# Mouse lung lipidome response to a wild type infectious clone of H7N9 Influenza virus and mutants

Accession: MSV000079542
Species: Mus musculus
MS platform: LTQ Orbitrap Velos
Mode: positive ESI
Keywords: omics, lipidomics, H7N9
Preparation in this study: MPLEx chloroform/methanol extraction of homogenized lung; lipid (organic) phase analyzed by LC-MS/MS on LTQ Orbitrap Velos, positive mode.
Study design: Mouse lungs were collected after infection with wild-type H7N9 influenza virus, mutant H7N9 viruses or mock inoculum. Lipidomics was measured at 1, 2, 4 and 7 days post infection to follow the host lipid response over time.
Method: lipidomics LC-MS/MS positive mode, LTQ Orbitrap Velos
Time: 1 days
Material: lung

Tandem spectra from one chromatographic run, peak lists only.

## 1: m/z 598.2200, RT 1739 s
357.0975	3
371.0589	12
372.0739	10
373.0976	31
505.1322	7
520.2393	9
521.1085	100
521.8974	4
535.3406	3
581.3165	2

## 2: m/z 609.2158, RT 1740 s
415.4033	19
524.3401	21
545.6119	30
546.5477	24
549.4579	18
551.5376	15
563.5394	48
590.5767	44
591.5193	100
592.4714	24

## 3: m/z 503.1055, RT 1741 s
149.0442	100
167.0546	23
221.0834	16
281.0500	50
299.0605	63
326.9640	11
341.0162	8
344.9748	46
359.0271	12
415.0348	8

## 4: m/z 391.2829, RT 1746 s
71.0990	12
113.0895	30
148.9626	100
166.9995	20
233.1127	4
247.1011	3
261.0165	19
279.0832	94
289.1755	3
373.2100	7

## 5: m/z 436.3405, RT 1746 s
98.9840	25
100.1118	100
101.0603	5
113.0592	5
149.0226	57
185.9065	5
210.9037	4
295.9683	5
297.7209	5
436.3438	8

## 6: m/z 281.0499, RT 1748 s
123.0335	6
207.0738	6
221.1059	27
223.0427	6
225.2619	6
235.2298	10
239.1827	7
245.1764	26
263.2139	100
264.1628	10

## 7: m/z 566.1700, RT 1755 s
281.0476	19
371.1762	14
372.0724	24
468.2128	21
503.2699	27
505.5518	14
521.2302	100
547.5640	34
548.4146	98
549.4600	23

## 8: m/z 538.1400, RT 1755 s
149.0442	100
151.0412	21
281.0501	67
283.0474	69
299.0606	78
300.0608	42
301.0576	93
346.9716	30
417.0326	70
419.8504	37

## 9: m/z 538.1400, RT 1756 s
281.1248	10
282.0215	5
283.0022	12
475.4138	3
477.4014	2
493.3871	2
504.1647	3
505.0909	41
519.3080	3
520.9907	100

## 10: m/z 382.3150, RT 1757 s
103.0172	100
175.1525	66
294.8439	4
311.3362	5
322.3051	6
323.3299	5
337.2898	26
346.2673	9
364.3026	39
365.1897	14

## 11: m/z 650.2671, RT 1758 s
184.0576	33
444.2181	31
465.3760	34
552.3985	23
573.5720	41
577.5441	27
587.5156	34
605.5681	100
631.7755	39
632.5463	83

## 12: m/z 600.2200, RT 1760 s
372.1903	7
373.1011	22
374.0293	9
375.0664	20
507.0180	15
521.4467	5
522.2125	16
523.1619	100
582.3184	11
583.5414	14

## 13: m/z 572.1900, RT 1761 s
373.1699	14
387.3813	15
491.3818	15
509.4294	38
512.4831	20
523.2606	100
544.4110	12
554.4532	72
555.3013	53
563.8174	20

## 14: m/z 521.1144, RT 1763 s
223.0589	39
281.0410	100
281.9472	15
283.0414	30
297.0583	27
298.9586	26
502.4963	27
503.2675	59
504.3431	14
505.1440	81

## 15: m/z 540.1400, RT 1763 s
283.0679	11
299.1030	6
477.4328	30
479.5643	7
480.4576	6
495.3600	57
507.2448	28
521.6012	12
522.4309	29
523.1860	100

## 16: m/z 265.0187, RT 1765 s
109.1281	8
123.1177	10
137.1835	14
149.0066	14
153.1085	6
167.1572	6
205.1064	15
207.0327	19
229.2007	17
247.1793	100

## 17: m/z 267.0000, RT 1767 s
123.0215	11
155.0305	13
207.1234	9
209.1614	12
211.1080	11
221.1995	10
225.2115	9
231.2487	18
249.1083	100
250.0894	10

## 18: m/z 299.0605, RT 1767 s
116.0685	52
152.1150	50
176.9682	46
186.8552	55
199.0752	67
217.1055	77
249.0370	100

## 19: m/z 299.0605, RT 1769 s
199.0529	18
211.1745	19
239.2004	26
253.1958	18
257.1246	25
263.2538	13
267.2507	14
270.7504	11
281.1908	100
282.8742	60

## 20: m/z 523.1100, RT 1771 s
223.0222	39
224.0256	19
225.0424	19
281.0877	48
282.0113	21
282.9405	78
299.0807	40
459.2930	20
504.5512	39
505.2823	100

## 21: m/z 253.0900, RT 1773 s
59.0741	36
177.1437	7
179.1038	7
193.1184	11
195.0110	66
197.1404	7
207.2252	7
210.9699	72
217.1650	23
235.1447	100

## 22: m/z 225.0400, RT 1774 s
123.0843	7
141.0402	4
151.0965	9
165.0924	6
179.1744	6
183.0569	45
189.1347	10
207.0658	100
208.9937	86
211.1469	5

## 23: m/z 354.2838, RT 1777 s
103.0408	100
175.0499	75
266.9219	7
309.2863	2
336.2990	11
337.2355	35

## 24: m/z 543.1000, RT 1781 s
469.4140	12
471.2504	12
479.4276	13
480.4368	12
497.4506	19
507.5435	13
508.4930	28
511.5400	16
525.2930	100
526.3333	65

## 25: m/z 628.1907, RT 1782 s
341.3265	100
342.2923	20
371.1969	15
547.5284	16
564.5751	12
565.4122	14
592.7924	14
609.5606	11
610.5783	53
611.5416	41

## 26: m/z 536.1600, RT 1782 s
149.0442	48
167.0546	11
221.0832	12
223.0624	10
281.0499	77
299.0604	100
341.0163	10
344.9747	15
359.0268	15
415.0349	58

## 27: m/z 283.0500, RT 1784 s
123.0565	5
177.0563	7
222.8664	6
227.1583	5
237.2296	7
241.2981	6
247.2412	22
255.2922	5
265.2034	100
266.8776	40

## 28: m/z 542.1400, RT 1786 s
461.5643	9
478.4335	8
479.4081	26
495.2883	32
496.2232	9
497.4290	16
507.2974	42
523.6779	16
524.5179	68
525.3839	100

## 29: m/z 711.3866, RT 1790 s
524.8899	2
613.5497	6
635.4286	3
651.4493	4
652.4777	3
653.3687	100
654.3391	2
655.3678	4
665.3997	3
693.5729	12

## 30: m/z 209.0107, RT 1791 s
95.1269	7
121.0553	9
149.0605	18
151.1175	8
163.1309	5
167.0269	10
173.0977	6
191.1294	100
192.1266	5
192.9657	29

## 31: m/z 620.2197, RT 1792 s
448.9969	24
555.3151	27
557.5513	25
559.4496	22
564.3745	24
575.1892	34
585.4028	20
601.5291	49
602.5112	100
603.4785	86

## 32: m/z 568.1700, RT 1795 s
481.3526	33
487.4310	12
505.5045	61
513.0206	16
519.2071	29
522.4437	15
523.3888	100
532.2366	16
550.4135	26
551.5062	11

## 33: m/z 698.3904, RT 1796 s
557.6155	21
563.4967	25
574.5680	17
600.5135	49
617.4310	16
635.3291	25
638.3062	28
653.4117	31
680.3948	100
681.4138	19

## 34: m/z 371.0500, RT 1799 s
128.9821	7
146.9646	6
194.9452	6
241.1403	8
259.1132	23
310.9868	4
329.0025	26
353.1544	7
355.0444	100
356.0675	2

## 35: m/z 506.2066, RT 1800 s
154.9461	22
282.0313	26
282.9705	22
284.0134	28
371.0981	64
419.3221	32
461.3235	100
488.4082	38
489.3164	24
490.1693	56

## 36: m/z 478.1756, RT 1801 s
97.0633	48
100.1122	58
109.1010	50
123.1155	35
129.9260	33
132.1060	32
153.0590	35
256.0265	35
322.9086	34
419.8505	100

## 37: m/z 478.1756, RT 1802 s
237.0523	7
371.1559	39
397.3329	7
415.3244	10
418.3642	12
419.3391	8
420.2711	8
433.3911	100
460.4859	34
461.4206	18

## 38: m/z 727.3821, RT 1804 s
586.4731	4
607.6089	26
629.5052	100
653.4645	12
654.4360	73
667.6143	7
668.6986	13
669.4427	83
682.6753	5
709.6019	17

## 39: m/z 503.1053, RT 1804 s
149.0441	100
167.0545	23
221.0831	18
281.0498	69
299.0605	85
326.9648	11
341.0171	9
344.9745	39
359.0276	17
415.0350	37

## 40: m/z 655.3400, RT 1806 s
117.0095	23
353.1866	14
354.1892	26
355.1926	18
392.1088	22
393.1114	18
447.1663	19
448.1708	49
449.1729	55
655.3395	100

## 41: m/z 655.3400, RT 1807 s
355.2280	6
391.1377	13
392.1554	22
393.2014	16
447.2148	32
448.1904	100
449.1848	96
599.4023	8
637.7150	6
638.4534	5

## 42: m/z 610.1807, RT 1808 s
149.0442	47
221.0836	52
239.0940	23
281.0501	27
285.0086	100
299.0605	45
344.9753	14
355.0685	78
400.9832	22
418.9932	14

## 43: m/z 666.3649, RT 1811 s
215.1422	3
223.0509	4
271.2047	7
279.1136	9
335.1757	10
433.1523	6
453.1210	9
509.1831	41
565.2458	12
621.3082	100

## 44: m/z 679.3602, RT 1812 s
184.1645	42
520.1541	18
549.4576	16
605.5151	71
606.5160	79
621.5347	55
658.6183	19
660.8099	19
661.4441	100
662.5444	33

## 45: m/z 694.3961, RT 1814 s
509.4211	15
551.5296	52
613.6295	14
621.3070	100
622.4207	9
631.5450	16
659.5514	10
675.6202	19
676.5343	32
677.6396	13

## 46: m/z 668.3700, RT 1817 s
280.1170	5
336.1787	5
434.1551	6
435.1568	6
454.1244	5
510.1863	14
511.1878	32
567.2510	7
622.3105	12
623.3133	100

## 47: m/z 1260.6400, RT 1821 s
412.3886	5
758.5396	12
950.6426	100
951.6459	10
953.0244	13
1084.8331	8
1098.8304	8
1200.0803	11
1216.9113	12

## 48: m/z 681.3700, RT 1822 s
490.2224	6
493.4722	7
496.4641	13
611.5845	6
618.5613	7
621.4490	49
622.3817	100
639.3472	7
662.9808	16
663.6771	29

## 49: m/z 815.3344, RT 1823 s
116.9676	39
184.0724	61
185.0763	3
195.0350	100

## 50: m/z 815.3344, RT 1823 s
184.0210	14
194.9621	100
629.5774	12
630.6904	24
634.5547	4
635.6552	3
674.5658	7
675.5663	4
796.5887	5
797.5928	10

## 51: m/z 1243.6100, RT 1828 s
509.3375	5
566.5311	6
567.2575	6
621.4323	61
622.3706	93
623.4589	100
891.5903	7
1098.4706	6
1115.6764	5
1225.9025	6

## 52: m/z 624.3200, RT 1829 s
147.1162	6
148.1195	5
244.9962	5
378.0933	4
379.0948	5
433.1518	7
434.1557	24
435.1581	36
436.1608	14
624.3171	100

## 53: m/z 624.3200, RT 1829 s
378.1035	10
379.1151	10
433.2108	23
434.2033	71
435.2026	100
436.1874	19
455.1927	7
511.2651	16
567.3318	24
568.3185	10

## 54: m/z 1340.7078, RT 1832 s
719.4302	61
720.3190	100
722.5256	4
907.6309	5
1033.9491	7
1093.5704	5
1099.2341	4
1148.8041	7
1323.7300	11
1340.7051	4

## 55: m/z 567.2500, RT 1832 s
216.1452	13
223.0508	12
272.2079	14
273.2107	14
279.1130	13
280.1165	17
455.1260	17
510.1852	16
511.1889	67
567.2507	100

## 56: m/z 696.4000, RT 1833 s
511.4223	35
598.6019	14
609.4815	10
621.4022	100
622.4243	31
623.4624	44
624.6049	11
651.4038	17
654.1935	10
678.4694	30

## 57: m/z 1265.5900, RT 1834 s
643.3689	62
644.3588	100
645.3351	58
646.2486	2

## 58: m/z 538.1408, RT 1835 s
104.1067	100
149.0443	33
184.0720	14
223.0629	22
281.0498	39
283.0472	33
299.0600	42
300.0623	16
301.0574	41
417.0331	31

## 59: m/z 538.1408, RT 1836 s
223.0325	4
281.0932	10
282.9608	6
296.9917	5
298.9779	8
493.3158	3
503.2227	3
505.0886	12
519.6921	3
521.0250	100

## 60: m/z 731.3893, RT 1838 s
184.0070	100
481.2686	79
590.5206	19
621.3315	25
633.5325	97
646.3477	17
671.5621	18
699.5444	17
713.5167	64
714.4061	24

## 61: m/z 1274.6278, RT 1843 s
621.4201	41
638.1907	39
653.3644	33
756.4446	40
965.0160	84
1069.0457	33
1156.4233	78
1187.7158	41
1218.6605	100
1238.5516	98

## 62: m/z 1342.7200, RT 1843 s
721.3294	68
722.4084	100
773.0424	14
826.6420	14
949.3815	21
1091.7683	23
1175.2355	18
1213.7233	14
1271.1934	24
1324.9108	66

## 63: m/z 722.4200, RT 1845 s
100.1119	100
101.1152	32
102.1185	3
184.0725	12
623.3153	6

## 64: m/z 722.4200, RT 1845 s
183.9509	6
537.4404	4
579.6816	8
621.3359	18
622.3511	43
623.3218	100
624.6110	6
704.3826	14
705.5038	9
722.4111	17

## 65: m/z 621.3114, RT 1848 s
279.2559	10
335.3271	25
377.2469	5
433.3270	35
434.2831	6
453.2686	8
509.3329	68
510.2411	12
565.3618	100
566.2397	21

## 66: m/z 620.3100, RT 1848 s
279.1239	5
295.1369	5
321.0675	5
351.2196	6
377.1128	13
433.1898	100
433.7921	7
453.1501	7
509.2250	12
565.3242	15

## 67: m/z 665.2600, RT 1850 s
341.2644	18
359.2472	70
605.4276	19
607.3356	16
621.4866	12
622.3952	81
629.6530	15
630.7797	26
647.3181	100
648.4465	45

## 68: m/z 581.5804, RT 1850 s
147.1162	7
239.0456	8
295.1085	4
337.0222	36
393.0846	51
469.1151	26
525.1772	100

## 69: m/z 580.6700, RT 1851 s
147.1160	10
184.0723	13
239.0454	9
295.1077	4
337.0223	45
393.0845	52
469.1150	26
525.1774	100

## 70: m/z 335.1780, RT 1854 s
205.0774	5
213.2082	7
215.1623	7
223.0767	26
233.1798	6
243.1627	45
271.2526	44
277.1569	10
279.1017	100
317.3037	17

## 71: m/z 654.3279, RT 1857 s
447.2688	2
448.3076	4
591.5446	4
598.3665	11
609.4956	3
636.7433	10
637.3833	100
638.3060	2

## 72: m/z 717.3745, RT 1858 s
532.4610	8
576.5173	8
610.3337	8
619.6410	100
654.3492	9
657.5682	20
672.3879	14
673.5236	9
699.6500	36
700.6731	8

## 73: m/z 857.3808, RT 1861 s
672.5406	26
709.7101	7
769.4771	21
770.6052	100
772.5425	7
794.4840	8
797.6267	10
801.4253	69
807.8812	7
839.6729	26

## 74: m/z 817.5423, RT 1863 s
163.1111	25
184.0724	13
219.1733	100

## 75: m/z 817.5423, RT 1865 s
219.1446	8
457.3513	2
575.3871	3
576.2908	75
631.1299	3
632.3348	100
633.0351	4
688.3754	20
798.9210	2
799.6150	2

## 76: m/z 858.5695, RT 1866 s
120.9660	6
145.9982	6
184.0723	100
207.9970	37
237.2672	8
299.2898	6
426.9833	7
573.6418	7
674.5187	18
772.4932	27

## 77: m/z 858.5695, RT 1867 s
525.4821	16
652.6625	18
656.6002	17
674.6281	99
772.5403	71
774.5424	17
800.7714	16
801.6770	18
803.4636	24
841.5873	100

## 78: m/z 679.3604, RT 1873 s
184.0275	53
493.2543	14
494.4800	13
580.5488	13
591.4799	17
615.7905	15
618.7686	15
660.6506	25
661.5453	100
662.5407	31

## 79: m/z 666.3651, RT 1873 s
279.1135	5
280.1172	4
335.1758	5
336.1788	5
454.1245	5
509.1835	12
510.1863	30
566.2487	10
621.3078	7
622.3110	100

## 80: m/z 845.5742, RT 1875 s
149.8929	5
163.1115	25
184.0725	53
219.1731	100
221.0307	5
252.3084	5
423.3238	7
479.2440	5
637.6302	6
662.4827	15

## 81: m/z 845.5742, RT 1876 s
219.1583	31
575.6863	9
576.3375	100
632.3856	37
660.6615	50
688.5377	9
704.8450	8
785.8660	12
786.5356	29
827.6353	34

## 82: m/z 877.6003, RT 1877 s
163.1110	9
203.1422	3
207.1733	5
219.1731	100
336.1900	43
346.1749	5
364.1855	11
498.2939	4

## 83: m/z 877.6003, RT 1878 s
219.1552	36
364.1747	28
396.2227	41
470.2421	78
526.2896	12
558.3295	35
576.3098	100
632.3163	47
688.5200	26
772.5920	13

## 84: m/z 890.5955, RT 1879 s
510.3063	34
705.7162	79
771.6416	49
803.5928	25
827.7007	23
830.8440	21
831.4830	24
858.6801	30
872.6755	100
873.7089	50

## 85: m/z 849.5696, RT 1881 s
163.1111	19
219.1734	100
336.1906	51
346.1756	4
364.1852	27
470.2265	10
498.2940	9
554.3555	6
576.2681	3
660.3987	5

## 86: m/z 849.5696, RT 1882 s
219.0768	28
396.1306	48
470.2188	43
558.2402	99
576.2302	100
614.3615	60
632.2260	60
688.3381	37
776.3677	71
832.5348	48

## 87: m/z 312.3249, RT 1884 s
183.1973	16
227.0805	9
237.2689	9
253.2401	10
267.1599	68
270.2186	12
276.3384	11
277.3040	9
294.2699	100
295.2721	47

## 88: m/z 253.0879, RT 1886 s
168.9869	12
193.0932	28
195.0335	80
195.9462	5
197.0686	8
207.1338	15
211.0140	71
225.2048	6
235.1592	100
236.2048	9

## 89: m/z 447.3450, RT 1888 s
99.1266	14
141.0396	77
148.9494	6
181.1525	4
289.0562	100
307.1667	47
391.1321	4
429.3147	18
431.1720	58
447.3448	9

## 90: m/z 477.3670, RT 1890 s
265.0291	11
305.1953	12
403.2275	11
417.2441	23
419.3233	17
431.3011	10
432.2725	20
435.0214	10
459.3372	100
460.3901	19

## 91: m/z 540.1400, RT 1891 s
283.1862	7
355.2732	4
459.4245	4
477.4966	20
480.5131	3
482.2915	4
495.3848	23
507.1470	18
521.4801	6
523.0173	100

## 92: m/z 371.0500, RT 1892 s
128.9426	27
146.9797	24
194.9986	23
241.0896	32
259.1185	82
314.2372	25
315.1688	12
329.0076	100
353.1337	24
355.0880	53

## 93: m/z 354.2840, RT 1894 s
103.0535	100
175.0688	74
267.0057	6
309.1501	3
336.3796	12
337.2357	32

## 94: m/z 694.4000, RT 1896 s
184.0949	48
509.5188	36
551.6487	100
579.4811	28
590.5374	27
613.5988	27
631.6821	45
648.9232	28
676.6135	97
677.8000	25

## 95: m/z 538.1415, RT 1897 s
104.1067	32
149.0443	75
281.0503	50
283.0470	74
299.0601	83
300.0614	41
301.0575	100
346.9737	25
417.0337	63
419.8495	25

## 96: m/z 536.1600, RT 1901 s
149.0443	46
167.0547	10
221.0835	11
223.0627	11
281.0501	73
299.0607	100
341.0168	8
344.9749	16
359.0274	16
415.0351	58

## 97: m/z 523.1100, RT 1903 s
222.9724	32
225.0624	36
281.0178	51
282.0548	34
283.0254	77
296.9889	23
298.9899	47
477.3364	23
504.5190	57
505.2334	100

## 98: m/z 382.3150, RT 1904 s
103.0378	100
175.0239	61
322.1007	6
324.0552	5
337.3160	26
340.2111	5
346.3680	11
347.3110	10
364.2443	35
365.3150	16

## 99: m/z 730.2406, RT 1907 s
183.9806	8
222.9648	14
281.0110	15
297.0879	15
355.0190	38
371.0435	49
429.0550	100
445.0502	85
519.2201	9
667.0911	38

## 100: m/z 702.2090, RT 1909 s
223.0624	15
297.1323	18
355.1294	21
371.0837	55
429.0319	72
445.1058	100
666.2974	16
667.1645	81
684.4834	29
685.4697	26

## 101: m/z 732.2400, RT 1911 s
184.0104	100
371.0514	37
373.0660	45
429.1018	49
430.0568	36
431.0623	98
445.0947	41
446.1193	32
447.1241	83
669.1495	55

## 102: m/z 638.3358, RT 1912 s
431.0730	14
473.1778	5
526.3126	4
533.0547	10
581.2388	16
582.2887	100
583.2400	5
593.5636	4
620.3309	6
621.3698	22

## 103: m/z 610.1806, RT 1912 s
149.0443	18
221.0834	29
239.0938	14
281.0501	13
285.0085	31
299.0605	19
355.0685	100
400.9825	11
415.0351	9
418.9942	6

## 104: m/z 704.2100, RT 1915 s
184.0024	19
355.0786	21
373.1270	31
429.1601	26
430.1096	21
431.1206	39
445.1409	29
447.1380	88
669.1950	100
686.7094	19

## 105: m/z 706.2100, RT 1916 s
184.0013	100
299.0559	11
372.8700	27
431.2169	21
433.1445	9
447.1609	28
448.1813	16
449.1865	27
670.2854	10
671.1906	49

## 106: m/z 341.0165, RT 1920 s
228.2688	7
281.1958	19
295.2407	9
299.2121	14
305.3019	45
322.3709	18
323.3083	100
324.2666	16
324.9695	74
326.0450	12

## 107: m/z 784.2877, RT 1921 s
184.0424	100
445.3125	22
599.5192	64
642.6443	26
643.5493	50
724.6311	61
725.5684	39
765.7618	23
766.5865	54
767.5525	28

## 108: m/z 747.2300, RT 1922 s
184.0299	100
463.0655	14
496.3111	9
606.5300	10
649.7379	14
688.4786	12
703.5590	11
728.9454	14
729.6659	38
730.7853	9

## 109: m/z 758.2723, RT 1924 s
184.0405	100
281.0541	55
341.0280	12
355.1840	12
429.1139	42
503.0929	54
698.5518	41
699.6035	14
739.9760	14
740.7847	19

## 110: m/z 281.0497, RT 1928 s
163.0846	6
165.1740	4
207.0927	4
221.1447	10
223.1341	7
235.1511	14
245.2128	20
253.3009	4
263.1566	100
264.1433	12

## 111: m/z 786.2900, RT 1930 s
184.0736	100
505.3359	20
568.4653	21
601.6222	73
644.6241	18
726.7474	34
728.5929	25
743.6017	18
767.5149	23
768.6023	31

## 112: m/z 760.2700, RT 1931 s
183.9685	100
184.8490	7
280.9635	14
282.0440	9
283.0532	8
431.1049	6
505.0959	12
575.5778	12
700.5039	6
742.7123	18

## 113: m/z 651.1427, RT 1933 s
184.0634	14
341.2920	19
429.1298	15
553.3477	15
591.2562	28
593.5842	13
595.3310	33
605.5363	22
632.6536	31
633.5320	100

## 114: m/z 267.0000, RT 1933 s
123.1297	7
155.0539	12
169.1146	10
207.1366	9
211.0806	21
231.1538	18
239.1906	7
248.1833	10
249.1411	100
250.0699	7

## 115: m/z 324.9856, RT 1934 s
179.2103	6
265.2374	18
267.2675	10
279.2237	22
280.2252	9
281.2892	15
289.1532	15
306.2110	47
307.1928	100
308.1461	11

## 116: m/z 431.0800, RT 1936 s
98.9838	49
149.0441	32
151.0408	13
208.9521	11
341.0160	10
342.0171	9
343.0141	59
359.0270	16
360.0276	14
361.0244	100

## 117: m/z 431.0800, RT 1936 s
237.0478	3
318.9380	6
320.9109	12
341.0269	15
342.0173	15
343.0124	100
361.0042	4
413.3253	2

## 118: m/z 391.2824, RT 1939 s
113.0903	29
148.9929	98
167.0089	24
261.0434	19
277.8872	3
279.1500	100
373.2820	8
